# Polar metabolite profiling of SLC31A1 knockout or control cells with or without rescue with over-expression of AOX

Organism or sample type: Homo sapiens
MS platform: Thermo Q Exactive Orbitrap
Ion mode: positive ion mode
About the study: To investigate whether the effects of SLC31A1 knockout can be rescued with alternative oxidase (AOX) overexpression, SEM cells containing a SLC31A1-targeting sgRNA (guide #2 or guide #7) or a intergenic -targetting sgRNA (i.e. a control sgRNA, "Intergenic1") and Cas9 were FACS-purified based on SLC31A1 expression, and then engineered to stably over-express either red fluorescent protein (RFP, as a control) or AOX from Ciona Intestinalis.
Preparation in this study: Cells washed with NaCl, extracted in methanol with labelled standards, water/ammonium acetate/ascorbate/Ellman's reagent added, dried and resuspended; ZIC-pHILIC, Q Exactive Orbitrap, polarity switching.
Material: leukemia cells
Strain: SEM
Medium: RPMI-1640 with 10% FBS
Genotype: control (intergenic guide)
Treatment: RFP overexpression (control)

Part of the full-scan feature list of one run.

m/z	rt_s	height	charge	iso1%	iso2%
279.158	1093	9.5e4	-	-	-
72.081	1093	7.2e4	-	-	-
189.196	1093	6.9e4	-	-	-
111.092	1095	1.1e5	-	-	-
206.943	1095	7.7e4	-	-	-
292.908	1095	5.1e4	-	-	-
180.964	1096	2.9e5	-	-	-
100.112	1096	9.0e4	-	-	-
903.767	1096	7.9e4	-	-	-
74.060	1096	5.7e4	-	-	-
670.801	1098	3.1e5	-	-	-
140.972	1098	2.8e5	-	-	-
922.745	1098	1.7e5	-	-	-
173.201	1098	1.4e5	-	-	-
816.781	1098	1.4e5	-	-	-
710.815	1098	1.2e5	-	-	-
776.759	1098	1.2e5	-	-	-
984.744	1098	1.2e5	-	-	-
464.817	1098	1.1e5	-	-	-
861.773	1098	8.7e4	-	-	-
312.907	1098	8.4e4	-	-	-
420.318	1098	7.8e4	-	-	-
684.790	1098	6.8e4	-	-	-
128.975	1098	4.8e4	-	-	-
502.838	1099	3.9e5	-	-	-
648.818	1099	3.7e5	-	-	-
564.836	1099	3.3e5	-	-	-
586.819	1099	3.2e5	-	-	-
630.780	1099	2.1e5	-	-	-
714.762	1099	1.9e5	-	-	-
674.741	1099	1.8e5	-	-	-
838.758	1099	1.5e5	-	-	-
436.839	1099	1.5e5	-	-	-
652.763	1099	1.4e5	-	-	-
900.762	1099	1.3e5	-	-	-
736.744	1099	1.2e5	-	-	-
780.705	1099	8.9e4	-	-	-
171.138	1099	8.4e4	-	-	-
714.733	1099	7.8e4	-	-	-
642.808	1099	6.3e4	-	-	-
504.812	1099	6.0e4	-	-	-
202.180	1099	4.4e4	-	-	-
524.820	1101	3.5e5	-	-	-
546.803	1101	3.2e5	-	-	-
692.779	1101	2.6e5	-	-	-
608.802	1101	2.5e5	-	-	-
732.799	1101	2.4e5	-	-	-
608.776	1101	2.0e5	-	-	-
330.876	1101	2.0e5	-	-	-
754.777	1101	1.4e5	-	-	-
626.835	1101	1.3e5	-	-	-
798.743	1101	1.1e5	-	-	-
336.871	1101	9.7e4	-	-	-
374.891	1101	9.2e4	-	-	-
820.728	1101	7.5e4	-	-	-
944.721	1101	7.4e4	-	-	-
396.873	1102	3.9e5	-	-	-
690.715	1102	1.1e5	-	-	-
624.746	1102	9.9e4	-	-	-
213.160	1102	6.2e4	-	-	-
842.704	1102	5.7e4	-	-	-
796.685	1102	4.5e4	-	-	-
566.837	1102	4.0e4	-	-	-
230.140	1102	3.8e4	-	-	-
835.760	1102	3.5e4	-	-	-
504.838	1102	3.5e4	-	-	-
542.858	1104	3.8e5	-	-	-
144.933	1104	2.1e5	-	-	-
916.736	1104	9.9e4	-	-	-
195.123	1104	8.5e4	-	-	-
752.714	1104	8.4e4	-	-	-
938.720	1104	8.2e4	-	-	-
854.732	1104	8.0e4	-	-	-
726.789	1104	7.4e4	-	-	-
792.734	1104	5.3e4	-	-	-
331.001	1104	5.3e4	-	-	-
759.758	1104	4.2e4	-	-	-
458.810	1104	4.1e4	-	-	-
371.314	1104	2.8e4	-	-	-
456.811	1105	2.8e5	-	-	-
584.756	1105	2.4e5	-	-	-
708.753	1105	1.4e5	-	-	-
646.755	1105	1.2e5	-	-	-
748.768	1105	1.2e5	-	-	-
770.751	1105	1.2e5	-	-	-
668.738	1105	1.0e5	-	-	-
730.737	1105	9.8e4	-	-	-
706.690	1105	7.9e4	-	-	-
832.754	1105	7.7e4	-	-	-
814.719	1105	7.5e4	-	-	-
640.721	1105	6.5e4	-	-	-
346.849	1105	6.4e4	-	-	-
458.874	1105	6.0e4	-	-	-
250.878	1105	6.0e4	-	-	-
101.060	1105	5.7e4	-	-	-
151.097	1105	5.3e4	-	-	-
768.689	1105	5.1e4	-	-	-
332.894	1105	4.9e4	-	-	-
836.698	1105	4.5e4	-	-	-
290.268	1105	4.0e4	-	-	-
